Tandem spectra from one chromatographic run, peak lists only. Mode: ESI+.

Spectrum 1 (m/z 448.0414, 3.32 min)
m/z (Th)|Abundance
86.055|23
120.026|100
121.029|10
127.028|8
129.013|6
130.006|13
145.991|7
156.028|12
158.023|18
160.040|6
167.000|8
168.001|8
168.992|7
170.018|10
187.022|6
187.986|14
214.981|17
216.006|27
217.028|7
217.985|7
221.029|6
224.997|6
228.995|9
229.017|8
245.009|6
261.002|6
262.978|6
279.047|8
331.009|8
335.063|5
338.965|6
375.020|6
376.025|8
420.000|35
421.003|8
430.028|7

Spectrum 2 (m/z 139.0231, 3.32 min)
m/z (Th)|Abundance
77.994|9
92.997|7
95.994|14
96.016|10
109.028|14
121.021|67
123.010|8
139.024|100

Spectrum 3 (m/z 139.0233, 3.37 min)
m/z (Th)|Abundance
97.947|5
109.025|10
119.987|7
121.021|14
123.993|6
129.918|7
139.024|100

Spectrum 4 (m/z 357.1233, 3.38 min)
m/z (Th)|Abundance
79.017|2
84.045|3
85.036|2
92.012|2
107.998|2
110.023|2
111.995|2
112.036|6
113.017|3
116.015|11
117.022|3
117.985|2
129.985|3
131.003|3
147.902|2
158.020|5
175.042|5
185.087|3
200.014|4
213.010|2
227.081|3
238.032|2
243.983|3
245.001|2
254.990|2
269.022|3
270.054|2
270.935|2
297.060|2
317.972|2
333.983|2
337.959|4
340.107|4
346.002|3
355.072|2
357.125|100

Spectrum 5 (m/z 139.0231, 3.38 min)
m/z (Th)|Abundance
102.883|8
108.018|5
109.025|22
110.031|5
113.044|8
121.021|46
139.023|100

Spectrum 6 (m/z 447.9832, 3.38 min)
m/z (Th)|Abundance
86.054|15
103.007|22
116.016|31
120.027|35
130.008|54
131.012|16
132.021|15
156.008|29
168.999|25
170.022|19
183.009|17
187.988|28
189.047|15
193.011|27
206.024|30
207.022|23
214.984|45
216.003|60
217.001|26
220.993|40
228.998|18
229.049|14
235.019|18
235.040|18
244.014|23
251.989|16
260.997|17
298.990|34
374.009|24
385.969|16
386.011|16
401.998|40
420.002|58
421.004|27
429.977|14
447.981|100

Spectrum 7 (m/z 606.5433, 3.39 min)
m/z (Th)|Abundance
86.058|9
116.020|5
120.027|9
136.013|38
154.053|12
155.010|5
182.031|4
183.066|7
200.020|5
212.990|8
217.036|12
218.039|5
226.999|13
229.015|5
229.053|4
230.010|100
231.012|18
245.015|12
252.018|4
337.070|21
338.072|5
342.026|5
344.025|37
345.027|6
365.051|36
366.055|5
367.066|4
375.025|4
455.066|8
472.037|5
581.080|5
583.060|17
584.068|7
594.054|12
595.056|4
604.020|4

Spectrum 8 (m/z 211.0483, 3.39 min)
m/z (Th)|Abundance
86.057|18
97.993|3
98.014|8
115.001|2
125.987|3
132.984|3
138.068|7
149.987|3
154.000|6
155.081|4
164.078|3
165.070|4
166.983|3
167.992|6
168.997|11
182.873|2
182.953|3
183.066|11
183.137|2
186.984|3
188.976|3
192.877|3
192.986|22
193.990|2
194.032|3
196.003|3
211.049|100

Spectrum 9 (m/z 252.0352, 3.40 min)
m/z (Th)|Abundance
113.009|4
123.016|7
123.036|51
124.041|12
125.070|4
130.005|100
131.011|17
135.032|5
138.069|6
144.022|7
148.028|5
161.029|8
167.980|4
178.995|4
194.034|4
194.089|5
195.021|8
198.002|3
200.882|4
211.841|3
212.992|5
218.915|5
219.886|4
225.895|7
226.952|5
248.903|3
252.035|95

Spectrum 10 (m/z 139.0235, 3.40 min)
m/z (Th)|Abundance
83.013|6
97.106|9
109.029|11
120.024|7
121.026|11
122.029|5
139.022|100

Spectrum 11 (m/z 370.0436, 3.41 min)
m/z (Th)|Abundance
86.058|10
131.995|3
132.045|3
155.086|2
158.029|3
159.979|7
177.981|50
178.984|5
183.066|15
187.962|5
205.962|29
206.966|2
211.045|6
216.978|3
229.051|66
230.054|12
255.009|5
256.015|3
272.950|2
273.012|100
274.013|19
300.994|67
301.995|20

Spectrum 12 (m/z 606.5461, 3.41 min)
m/z (Th)|Abundance
86.058|13
120.026|7
125.998|11
127.028|5
132.997|6
136.014|81
137.021|8
154.054|8
155.012|30
183.067|16
212.990|6
217.034|24
217.982|6
218.044|6
223.047|7
227.001|8
230.010|100
231.006|13
237.052|6
240.066|11
243.030|5
245.012|11
253.077|7
261.011|5
265.038|6
337.072|20
342.010|5
344.025|25
345.025|8
365.053|21
455.062|5
473.037|5
489.025|7
583.065|25
594.060|8
604.023|13

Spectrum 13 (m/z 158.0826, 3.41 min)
m/z (Th)|Abundance
102.047|10
106.945|5
113.912|5
141.011|8
146.015|3
149.922|4
158.084|100

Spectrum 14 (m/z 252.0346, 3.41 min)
m/z (Th)|Abundance
79.020|8
111.029|5
123.037|39
130.006|100
131.004|9
135.030|15
149.952|4
152.951|5
153.055|10
162.017|8
167.046|8
178.045|6
178.993|7
198.903|7
203.991|10
211.049|14
211.986|8
219.034|12
234.984|10
237.031|13
239.949|8
252.034|98

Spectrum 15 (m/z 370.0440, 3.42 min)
m/z (Th)|Abundance
86.058|15
131.994|3
132.043|5
159.977|6
177.980|46
178.983|6
183.067|13
186.016|2
187.955|4
205.964|29
211.050|8
216.972|4
227.047|3
229.050|74
230.054|8
241.047|4
242.031|2
255.005|2
273.012|100
274.014|16
275.017|2
300.992|72
301.995|15
338.348|2

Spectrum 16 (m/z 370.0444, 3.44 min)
m/z (Th)|Abundance
86.057|8
131.985|5
155.906|3
158.015|2
159.979|18
161.188|3
177.981|51
178.984|7
179.033|3
183.067|16
187.026|2
187.959|5
189.956|3
191.989|3
205.964|35
207.970|3
211.050|7
225.044|3
227.062|4
229.052|71
230.057|4
241.048|3
242.030|4
259.021|9
273.012|100
274.015|18
300.994|88
301.998|7
309.981|6
322.942|4
329.049|3
337.345|3
338.851|3
338.973|3
339.024|3
356.031|3

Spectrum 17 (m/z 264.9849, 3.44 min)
m/z (Th)|Abundance
84.005|5
86.059|6
95.020|5
108.000|3
120.028|5
142.946|5
156.029|4
163.961|3
165.040|4
166.012|4
167.044|5
167.941|3
192.914|3
192.999|5
207.014|5
213.906|4
222.963|4
224.011|10
224.943|4
226.999|3
235.039|6
238.071|3
249.094|5
250.015|6
255.867|4
257.021|7
264.985|100

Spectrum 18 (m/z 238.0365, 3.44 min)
m/z (Th)|Abundance
91.014|16
109.036|19
110.050|21
133.955|16
137.032|10
143.003|11
148.003|13
150.059|12
172.888|9
178.044|100
179.039|21
188.924|9
191.928|12
201.831|6
202.015|15
210.079|11
238.037|67

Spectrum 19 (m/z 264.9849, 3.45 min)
m/z (Th)|Abundance
86.050|3
97.017|3
98.998|3
100.011|4
110.022|4
113.009|5
116.018|4
118.016|4
123.949|2
127.972|5
136.016|4
140.012|3
145.994|3
150.009|4
158.923|3
163.988|3
168.017|3
169.004|6
173.064|4
185.068|4
192.996|4
204.868|4
208.955|4
213.984|4
217.871|5
223.881|4
223.971|4
224.999|5
228.024|5
230.041|6
231.990|4
232.927|4
235.984|6
239.973|3
263.047|3
264.985|100

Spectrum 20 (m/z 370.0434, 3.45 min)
m/z (Th)|Abundance
86.059|40
132.044|15
134.006|15
149.035|11
152.075|13
156.012|16
159.982|13
160.969|12
168.820|14
175.006|12
177.976|68
178.187|13
178.986|11
183.067|23
187.956|21
194.991|12
199.046|12
204.993|13
205.964|69
214.029|16
228.995|15
229.056|40
236.957|12
244.972|13
273.011|83
274.013|16
293.039|22
300.994|100
302.000|13
302.055|12
305.990|15
325.009|12
330.246|14
334.995|11
359.071|15
362.995|12

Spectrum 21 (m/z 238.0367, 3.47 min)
m/z (Th)|Abundance
86.053|5
108.996|6
109.016|14
121.032|7
122.042|6
136.048|22
137.031|9
146.861|5
148.012|11
149.013|4
155.012|5
166.879|3
168.983|4
177.816|3
178.007|10
178.043|84
178.953|5
179.045|13
180.061|6
191.947|3
195.073|3
197.011|3
197.026|4
204.067|6
206.033|5
220.999|3
222.957|5
231.805|4
238.037|100

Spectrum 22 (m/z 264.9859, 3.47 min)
m/z (Th)|Abundance
115.003|11
120.025|6
123.047|6
127.029|6
153.124|6
167.001|5
174.995|6
202.944|10
206.051|8
212.044|8
219.048|8
219.993|9
223.086|6
237.934|8
248.015|6
248.953|6
250.017|8
251.911|5
264.986|100

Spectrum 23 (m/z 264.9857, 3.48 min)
m/z (Th)|Abundance
74.899|4
86.057|12
122.012|6
128.050|7
131.024|6
133.002|5
136.871|6
140.922|4
156.945|4
167.850|4
167.965|4
168.829|5
172.873|5
178.078|7
178.997|8
192.989|4
193.946|6
202.887|4
225.983|7
231.966|6
234.007|11
244.060|5
247.990|10
254.013|11
255.882|5
264.986|100

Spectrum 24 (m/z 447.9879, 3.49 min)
m/z (Th)|Abundance
91.011|13
110.019|9
116.018|14
118.011|26
120.958|10
121.038|10
127.999|10
130.007|10
136.015|14
136.034|15
144.016|23
145.995|60
156.021|12
168.968|11
169.984|17
170.007|10
187.987|100
188.013|18
194.989|9
213.033|9
219.973|12
222.973|19
229.049|10
272.985|13
274.020|11
280.979|12
300.981|12
317.022|10
319.003|17
363.969|11
377.032|13
380.010|12
385.060|10
389.027|13
399.991|14
447.984|60

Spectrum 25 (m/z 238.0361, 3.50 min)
m/z (Th)|Abundance
95.041|8
109.050|9
110.020|8
112.000|9
119.034|8
122.031|6
130.006|12
136.050|13
142.894|7
148.012|15
166.894|7
177.020|8
178.045|100
179.045|16
180.225|5
190.983|9
193.070|7
206.923|6
209.993|9
212.896|7
213.835|9
219.028|5
231.016|11

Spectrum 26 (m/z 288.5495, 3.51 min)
m/z (Th)|Abundance
81.012|9
83.012|13
86.057|42
88.031|11
93.983|11
107.014|8
110.021|100
110.975|9
112.014|9
115.908|9
116.023|53
117.005|18
118.032|11
122.020|10
136.969|9
142.030|16
143.033|10
149.046|11
160.941|18
167.011|11
172.008|9
178.056|18
185.050|10
186.030|9
187.987|10
206.021|12
206.055|15
215.994|9
223.057|22
229.053|22
242.143|18
246.876|14
251.038|29
252.012|9
272.026|14
287.010|21

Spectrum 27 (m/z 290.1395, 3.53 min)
m/z (Th)|Abundance
86.057|12
96.896|4
102.921|5
104.027|6
110.002|7
110.023|78
111.020|18
111.988|4
116.020|35
117.024|4
132.042|4
143.933|6
144.013|5
148.947|5
155.025|6
156.037|5
159.022|6
161.038|8
174.013|4
178.052|8
215.115|5
218.993|5
223.055|22
224.064|7
234.012|7
242.057|18
242.104|7
242.137|16
244.020|5
246.999|10
251.045|9
251.963|4
261.048|8
272.141|7
288.043|7
290.139|100

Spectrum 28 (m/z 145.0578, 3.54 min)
m/z (Th)|Abundance
83.015|6
84.920|15
86.013|3
87.000|4
87.983|7
89.020|53
97.059|6
99.003|7
101.018|5
102.991|6
103.029|56
107.021|9
109.046|4
119.942|7
120.927|7
121.033|17
121.904|3
121.965|22
122.905|3
126.984|6
134.002|9
142.009|7
143.009|4
145.057|100

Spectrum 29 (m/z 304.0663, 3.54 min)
m/z (Th)|Abundance
115.947|3
122.043|4
147.986|4
148.020|6
162.987|4
164.003|4
165.005|3
166.027|5
176.001|12
178.023|3
190.008|7
193.062|3
200.936|3
200.961|4
203.983|12
204.992|12
206.044|7
208.055|9
218.033|4
230.759|3
231.991|3
233.046|3
234.061|3
236.996|4
247.019|3
248.021|9
257.016|4
259.045|3
260.006|3
261.007|7
261.028|8
276.073|6
276.099|4
300.726|3
302.016|3
304.064|100

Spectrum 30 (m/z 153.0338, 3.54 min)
m/z (Th)|Abundance
79.000|9
96.977|10
97.948|28
98.950|12
105.020|11
107.014|23
108.045|12
109.016|13
113.909|8
115.949|38
123.036|22
123.951|9
127.054|19
133.949|18
135.032|27
142.006|14
153.033|100

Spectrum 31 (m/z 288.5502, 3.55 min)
m/z (Th)|Abundance
86.061|12
107.012|17
110.021|68
115.891|9
116.017|100
118.020|10
131.993|10
134.985|10
135.952|14
144.018|10
145.063|9
149.007|12
154.990|9
167.018|9
170.029|10
173.958|11
176.983|10
177.988|9
178.044|11
179.040|9
183.008|9
184.079|12
185.960|8
202.943|9
206.969|11
214.124|8
223.063|17
230.845|8
236.996|17
242.002|14
242.941|12
244.024|17
246.049|12
251.039|24
253.050|8
271.157|8

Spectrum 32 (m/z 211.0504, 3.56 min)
m/z (Th)|Abundance
85.930|3
86.021|4
86.058|17
87.062|5
91.009|4
98.015|13
100.031|5
107.041|3
111.933|4
125.004|3
127.025|4
127.908|2
138.064|9
141.041|2
143.936|2
148.948|4
152.005|3
153.002|7
154.981|2
155.010|2
155.084|5
167.079|6
167.967|5
168.002|6
170.119|5
179.907|2
182.053|3
183.042|2
183.070|5
186.851|3
188.823|4
211.051|100

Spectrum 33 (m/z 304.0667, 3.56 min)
m/z (Th)|Abundance
113.013|5
120.029|6
121.997|8
136.004|8
136.051|5
159.012|6
162.019|5
164.006|7
165.011|11
169.020|5
174.924|5
175.012|5
176.003|14
190.983|5
191.015|11
192.025|6
192.930|7
203.985|5
204.968|6
204.995|10
205.957|6
205.996|7
208.064|9
218.001|5
230.991|5
232.000|16
242.977|7
243.984|8
245.009|8
248.028|29
248.103|5
257.018|6
257.047|6
259.009|14
261.036|12
304.069|100

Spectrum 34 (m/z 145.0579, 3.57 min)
m/z (Th)|Abundance
83.041|13
84.921|14
85.002|11
86.989|5
87.004|12
89.020|100
97.942|6
98.052|13
103.033|11
104.034|15
116.020|6
118.013|9
121.952|10
125.040|27
128.891|8
138.918|16
145.058|65

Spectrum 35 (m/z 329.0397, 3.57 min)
m/z (Th)|Abundance
86.058|7
91.018|7
93.986|9
107.012|3
110.022|3
116.020|5
122.970|4
123.000|4
134.012|3
145.019|3
148.009|88
149.012|4
150.031|4
151.960|3
159.958|3
182.008|5
191.064|3
202.929|3
202.999|3
208.005|52
208.999|4
210.005|3
211.005|3
217.042|3
226.829|4
229.048|4
244.012|8
244.039|4
245.003|3
246.010|3
270.975|4
275.962|4
288.972|4
298.931|3
304.007|3
329.042|100

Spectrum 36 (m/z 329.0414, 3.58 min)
m/z (Th)|Abundance
82.904|2
83.021|3
84.008|2
86.050|3
93.987|4
104.007|2
115.041|2
116.020|2
118.009|2
120.030|2
131.009|2
131.028|3
131.985|2
132.969|2
148.011|88
149.009|4
162.922|2
167.005|2
171.077|2
185.081|6
186.005|3
197.040|3
208.005|69
209.005|10
213.066|3
217.020|4
244.021|6
245.009|3
245.037|3
246.991|3
252.983|3
265.011|2
304.901|2
310.023|3
318.953|4
329.039|100

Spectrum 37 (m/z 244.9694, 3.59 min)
m/z (Th)|Abundance
98.943|9
116.899|6
120.025|7
124.029|5
126.025|8
144.917|6
152.995|8
155.963|7
171.944|5
180.021|6
183.993|6
185.928|7
186.000|7
194.015|7
197.023|5
201.055|8
202.018|6
205.045|7
211.035|4
211.981|11
217.036|6
218.047|9
220.948|6
222.008|9
226.117|8
227.038|4
235.004|8
244.971|100

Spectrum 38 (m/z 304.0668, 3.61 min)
m/z (Th)|Abundance
88.003|3
114.046|3
146.006|2
152.012|5
153.072|4
162.023|5
163.033|3
164.016|3
168.984|3
175.018|3
177.010|6
189.977|3
190.013|16
191.033|2
192.024|5
198.962|3
204.992|3
205.033|3
208.053|4
211.965|3
217.998|9
219.001|5
219.038|3
220.007|3
220.051|4
234.991|2
242.953|4
244.971|33
245.973|6
248.030|75
249.039|8
261.014|3
275.042|7
285.989|4
293.038|3
304.067|100

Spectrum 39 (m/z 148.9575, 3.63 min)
m/z (Th)|Abundance
79.019|2
92.995|3
95.018|2
116.936|2
120.975|20
121.976|3
125.904|3
130.986|1
132.952|2
148.957|100

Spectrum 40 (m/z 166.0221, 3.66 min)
m/z (Th)|Abundance
81.990|14
84.922|100
102.923|36
109.055|12
120.022|25
120.929|11
121.024|11
122.030|11
123.033|14
124.034|93
125.011|18
135.879|12
137.047|6
138.042|11
138.066|11
138.932|11
141.986|11
143.934|18
146.928|14
147.027|9
149.005|10
149.040|10
154.973|7

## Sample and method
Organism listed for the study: Escherichia coli
Acquired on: maXis 4G
Extract: solid-phase extraction, methanol eluate
Material: culture supernatant
Medium: tryptic soy broth
Dataset: AMG Bloom Attack
